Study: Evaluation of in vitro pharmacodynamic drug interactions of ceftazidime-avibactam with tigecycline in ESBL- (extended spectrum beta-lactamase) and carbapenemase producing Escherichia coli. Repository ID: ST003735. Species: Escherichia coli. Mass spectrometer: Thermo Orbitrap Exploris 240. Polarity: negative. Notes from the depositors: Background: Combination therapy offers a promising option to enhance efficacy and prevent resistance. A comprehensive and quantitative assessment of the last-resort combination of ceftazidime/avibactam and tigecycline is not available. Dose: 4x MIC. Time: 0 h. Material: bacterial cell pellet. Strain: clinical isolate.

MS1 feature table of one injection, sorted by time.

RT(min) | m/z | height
16.86 | 65.0146 | 4.2e5
16.89 | 116.9287 | 9.0e5
16.92 | 61.0182 | 1.8e6
16.94 | 89.0245 | 4.6e5
16.95 | 314.9306 | 1.7e5
17.00 | 91.0302 | 1.3e5
17.02 | 61.0181 | 1.8e6
17.02 | 73.0295 | 4.2e5
17.03 | 172.9581 | 1.2e6
17.04 | 65.0146 | 3.6e5
17.05 | 61.0181 | 1.8e6
17.07 | 73.0296 | 4.1e5
17.08 | 61.0182 | 1.9e6
17.12 | 61.0181 | 1.8e6
17.13 | 173.9577 | 1.2e5
17.15 | 73.0296 | 4.4e5
17.17 | 172.9581 | 1.2e6
17.19 | 154.9476 | 2.5e5
17.19 | 256.9612 | 7.9e4
17.24 | 61.0182 | 1.8e6
17.25 | 65.0146 | 3.9e5
17.25 | 91.0302 | 1.3e5
17.30 | 179.0383 | 1.9e5
17.33 | 89.0245 | 4.8e5
17.36 | 61.0181 | 1.8e6
17.37 | 172.9581 | 1.2e6
17.37 | 73.0296 | 4.5e5
17.37 | 166.9839 | 2.5e5
17.38 | 173.9577 | 1.3e5
17.39 | 133.0144 | 1.1e6
17.40 | 83.0251 | 7.6e5
17.41 | 106.0412 | 4.8e5
17.41 | 65.0146 | 4.0e5
17.41 | 68.0142 | 2.1e5
17.41 | 174.9549 | 9.0e4
17.43 | 172.9581 | 1.2e6
17.46 | 179.0383 | 1.7e5
17.50 | 61.0182 | 1.8e6
17.54 | 61.0181 | 1.8e6
17.54 | 172.9580 | 1.2e6
17.59 | 61.0183 | 1.8e6
17.59 | 89.0245 | 4.9e5
17.62 | 179.0383 | 1.9e5
17.64 | 154.9475 | 2.6e5
17.65 | 89.0245 | 4.9e5
17.67 | 201.0256 | 1.0e6
17.68 | 232.9248 | 3.8e5
17.69 | 172.9580 | 1.3e6
17.70 | 141.0170 | 1.3e6
17.76 | 83.0251 | 7.1e5
17.76 | 187.0100 | 1.1e5
17.80 | 61.0181 | 1.8e6
17.80 | 203.0232 | 1.3e5
17.84 | 73.0295 | 4.6e5
17.86 | 65.0146 | 4.0e5
17.87 | 61.0182 | 1.7e6
17.89 | 61.9890 | 1.3e5
17.90 | 106.0412 | 5.9e5
17.92 | 83.0251 | 7.7e5
17.95 | 73.0295 | 4.4e5
17.96 | 65.0145 | 5.1e5
17.96 | 68.0142 | 2.0e5
17.99 | 61.0181 | 1.8e6
17.99 | 73.0295 | 4.5e5
17.99 | 68.0142 | 1.7e5
18.03 | 89.0245 | 3.8e5
18.03 | 133.0144 | 3.0e5
18.06 | 73.0295 | 4.7e5
18.09 | 146.9661 | 3.1e5
18.10 | 61.0181 | 2.0e6
18.12 | 172.9580 | 6.9e5
18.12 | 73.0295 | 4.7e5
18.14 | 106.0411 | 1.4e6
18.14 | 91.0302 | 2.4e5
18.14 | 107.0364 | 1.5e5
18.14 | 145.0522 | 1.4e5
18.15 | 121.0296 | 9.8e4
18.17 | 116.9287 | 7.3e5
18.18 | 172.9580 | 6.4e5
18.18 | 68.0142 | 3.8e5
18.19 | 61.0181 | 2.0e6
18.23 | 65.0146 | 8.0e5
18.23 | 145.0521 | 1.5e5
18.24 | 167.8368 | 5.9e5
18.25 | 116.9286 | 8.5e5
18.26 | 73.0295 | 5.2e5
18.30 | 106.0412 | 1.1e6
18.30 | 73.0296 | 5.2e5
18.31 | 116.9287 | 8.9e5
18.31 | 136.8634 | 1.0e5
18.32 | 61.0182 | 1.9e6
18.32 | 155.0019 | 9.9e5
18.34 | 61.0181 | 1.9e6
18.35 | 83.0251 | 1.3e6
18.35 | 107.0364 | 2.8e5
18.35 | 132.0569 | 2.0e5
18.35 | 145.0521 | 2.0e5
18.35 | 163.0628 | 1.6e5
18.35 | 107.0445 | 1.4e5
18.35 | 130.0412 | 1.2e5
18.35 | 148.0518 | 1.2e5
18.35 | 136.0518 | 1.2e5
18.35 | 159.0678 | 1.1e5
18.35 | 131.0365 | 1.1e5
18.35 | 122.0361 | 1.1e5
18.35 | 175.0628 | 9.1e4
18.35 | 150.0675 | 8.5e4
18.35 | 105.0459 | 7.9e4
18.38 | 61.0181 | 2.1e6
18.39 | 73.0295 | 5.3e5
18.40 | 172.9581 | 5.6e5
18.40 | 132.8680 | 3.6e5
18.41 | 61.0182 | 1.9e6
18.43 | 61.0182 | 2.0e6
18.44 | 73.0296 | 5.4e5
18.45 | 136.8634 | 9.7e4
18.48 | 106.0412 | 1.5e6
18.49 | 116.9287 | 1.0e6
18.51 | 61.0184 | 2.0e6
18.54 | 65.0146 | 1.3e6
18.54 | 68.0142 | 3.9e5
18.54 | 119.0171 | 2.8e5
18.54 | 136.8633 | 1.1e5
18.58 | 73.0296 | 6.0e5
18.61 | 61.0181 | 2.0e6
18.62 | 83.0251 | 1.3e6
18.62 | 73.0296 | 6.2e5
18.63 | 132.8680 | 4.6e5
18.66 | 145.0521 | 3.5e5
18.66 | 107.0445 | 2.5e5
18.66 | 130.0412 | 2.2e5
18.66 | 131.0364 | 1.5e5
18.66 | 196.9028 | 1.2e5
18.69 | 68.0142 | 3.1e5
18.70 | 109.0408 | 5.5e5
18.71 | 61.0182 | 2.0e6
18.71 | 65.0146 | 1.0e6
18.71 | 66.0098 | 2.0e5
18.71 | 90.0098 | 8.6e4
18.73 | 73.0296 | 6.3e5
18.76 | 171.8320 | 4.7e5
18.77 | 167.8369 | 1.2e6
18.77 | 85.9997 | 1.1e5
18.78 | 61.0181 | 2.1e6
18.78 | 65.0146 | 1.3e6
18.84 | 61.0181 | 2.0e6
18.84 | 136.8634 | 1.2e5
18.90 | 65.0146 | 1.4e6
18.90 | 73.0295 | 6.7e5
18.90 | 134.8948 | 3.5e5
18.92 | 109.0408 | 1.1e6
18.92 | 159.0678 | 3.1e5
18.92 | 131.0364 | 3.0e5
18.93 | 90.0098 | 1.8e5
18.93 | 99.0201 | 9.3e4
18.94 | 141.0174 | 5.6e5
18.96 | 132.8680 | 4.4e5
18.97 | 61.0181 | 2.1e6
18.97 | 136.8634 | 1.2e5
19.01 | 136.8634 | 1.1e5
19.03 | 61.0181 | 1.9e6
19.04 | 131.0365 | 3.0e5
19.14 | 136.8634 | 1.1e5
19.16 | 150.0674 | 3.1e5
19.16 | 107.0381 | 1.4e5
19.17 | 61.0181 | 2.0e6
19.18 | 132.0568 | 7.3e5
19.18 | 237.0895 | 1.0e5
19.18 | 155.0365 | 8.0e4
19.18 | 142.0412 | 7.9e4
19.19 | 107.0364 | 1.2e6
19.19 | 73.0296 | 7.4e5
19.19 | 131.0364 | 4.2e5
19.19 | 66.0098 | 3.1e5
19.19 | 136.0518 | 2.9e5
19.19 | 146.0725 | 1.4e5
19.19 | 81.0459 | 1.2e5
19.23 | 104.0255 | 1.8e5
19.24 | 145.0521 | 8.5e5
19.24 | 92.0255 | 6.0e5
19.24 | 130.0412 | 5.4e5
19.24 | 118.0412 | 4.5e5
19.24 | 133.0521 | 4.5e5
19.24 | 148.0518 | 3.4e5
19.24 | 90.0098 | 2.2e5
19.24 | 116.0255 | 2.2e5
19.24 | 144.0569 | 2.0e5
19.24 | 134.0725 | 1.8e5
19.26 | 73.0296 | 7.6e5
19.28 | 673.9644 | 9.2e4
19.30 | 61.0181 | 2.0e6
19.30 | 136.8634 | 1.1e5
19.32 | 83.0251 | 2.0e6
19.32 | 65.0146 | 2.0e6
19.34 | 66.0098 | 2.7e5
19.34 | 90.0099 | 1.4e5
19.36 | 61.0182 | 2.0e6
19.39 | 65.0146 | 1.6e6
19.41 | 60.0171 | 9.1e4
19.43 | 61.0181 | 2.0e6
19.43 | 196.0630 | 1.4e5
19.46 | 66.0098 | 2.9e5
19.46 | 163.9084 | 9.5e4
19.47 | 61.0182 | 1.9e6
19.47 | 136.8634 | 1.1e5
19.50 | 73.0296 | 7.8e5
19.53 | 223.0739 | 8.3e4
19.54 | 68.0142 | 6.1e5
19.55 | 61.0181 | 2.0e6
19.55 | 95.0252 | 2.9e5
19.55 | 79.0302 | 1.8e5
19.55 | 137.0358 | 1.1e5
19.56 | 109.0408 | 1.5e6
19.56 | 91.0302 | 1.2e6
19.56 | 107.0364 | 1.2e6
19.56 | 145.0521 | 9.9e5
19.56 | 132.0568 | 8.0e5
19.56 | 171.0678 | 7.5e5
19.56 | 124.0517 | 7.1e5
19.56 | 92.0255 | 7.1e5
19.56 | 130.0412 | 6.2e5
19.56 | 186.0787 | 5.7e5
19.56 | 157.0522 | 5.7e5
19.56 | 163.0627 | 5.5e5
19.56 | 120.0568 | 5.3e5
19.56 | 131.0364 | 5.1e5
19.56 | 133.0521 | 4.5e5
19.56 | 198.0787 | 4.0e5
19.56 | 123.0565 | 3.5e5
19.56 | 172.0630 | 3.4e5
19.56 | 148.0518 | 3.3e5
19.56 | 121.0521 | 3.0e5
19.56 | 173.0834 | 3.0e5
19.56 | 150.0674 | 2.9e5
19.56 | 147.0678 | 2.9e5
19.56 | 90.0098 | 2.9e5
19.56 | 122.0361 | 2.8e5
19.56 | 136.0518 | 2.7e5
19.56 | 138.0674 | 2.5e5
19.56 | 144.0569 | 2.5e5
19.56 | 116.0255 | 2.4e5
19.56 | 200.0943 | 2.4e5
19.56 | 134.0725 | 2.3e5
19.56 | 210.0787 | 2.3e5
19.56 | 185.0835 | 2.2e5
19.56 | 104.0256 | 2.1e5
19.56 | 162.0675 | 2.0e5
19.56 | 96.0568 | 1.9e5
19.56 | 161.0834 | 1.9e5
19.56 | 146.0725 | 1.9e5
19.56 | 184.0631 | 1.8e5
19.56 | 216.0892 | 1.8e5
19.56 | 239.1053 | 1.6e5
19.56 | 214.0736 | 1.5e5
19.56 | 114.9364 | 1.2e5
19.56 | 211.0739 | 1.2e5
19.56 | 252.1004 | 1.2e5
19.56 | 204.0892 | 1.1e5
19.56 | 191.0940 | 1.1e5
19.56 | 174.0674 | 1.0e5
19.56 | 160.0630 | 1.0e5
19.56 | 165.0783 | 1.0e5
19.56 | 121.0409 | 9.9e4
19.56 | 158.0725 | 9.9e4
19.56 | 162.0787 | 9.8e4
19.56 | 164.0468 | 9.3e4
19.56 | 230.1049 | 9.1e4
19.56 | 117.0208 | 8.9e4
19.56 | 142.0412 | 8.9e4
19.56 | 134.0599 | 8.5e4
19.56 | 249.0893 | 7.8e4
19.62 | 107.0364 | 1.3e6
19.62 | 132.0569 | 9.3e5
19.62 | 68.0143 | 6.9e5
19.62 | 130.0412 | 6.7e5
19.62 | 159.0678 | 5.8e5
19.62 | 118.0412 | 5.4e5
19.62 | 131.0365 | 5.3e5
19.62 | 65.9986 | 4.5e5
19.62 | 105.0459 | 4.1e5
19.62 | 134.0362 | 3.6e5
19.62 | 110.0361 | 3.2e5
19.62 | 144.0569 | 2.5e5
19.62 | 134.0725 | 2.4e5
19.62 | 107.0252 | 2.2e5
19.62 | 108.0568 | 1.9e5
19.62 | 81.0459 | 1.8e5
19.62 | 161.0471 | 1.1e5
19.62 | 142.0412 | 1.0e5
19.63 | 61.0181 | 2.0e6
19.64 | 136.8633 | 1.3e5
19.65 | 213.0896 | 2.4e5
19.65 | 212.0943 | 1.8e5
19.65 | 169.0522 | 1.1e5
19.65 | 255.1001 | 8.8e4
19.65 | 266.1161 | 8.3e4
19.66 | 237.0896 | 1.4e5
19.66 | 227.1053 | 1.1e5
19.66 | 160.0518 | 1.1e5
19.69 | 241.0845 | 8.3e4
19.71 | 90.0099 | 2.4e5
19.71 | 94.0048 | 7.8e4
19.73 | 183.0678 | 2.2e5
19.73 | 224.0943 | 1.2e5
19.73 | 228.0893 | 1.1e5
19.74 | 61.0181 | 1.9e6
19.74 | 117.0207 | 8.9e4
19.75 | 131.0365 | 3.3e5
19.75 | 90.0099 | 2.8e5
19.75 | 104.0256 | 1.5e5
19.75 | 108.0204 | 1.3e5
19.75 | 93.0095 | 1.1e5
19.76 | 120.0205 | 8.3e4
19.78 | 101.0609 | 5.6e5
19.79 | 73.0296 | 8.6e5
19.79 | 187.0627 | 1.8e5
19.79 | 158.0474 | 1.1e5
19.79 | 243.1001 | 1.1e5
19.79 | 223.0739 | 9.6e4
19.86 | 61.0181 | 2.1e6
19.87 | 65.9986 | 3.6e5
19.90 | 136.8633 | 1.1e5
19.93 | 146.0361 | 8.0e4
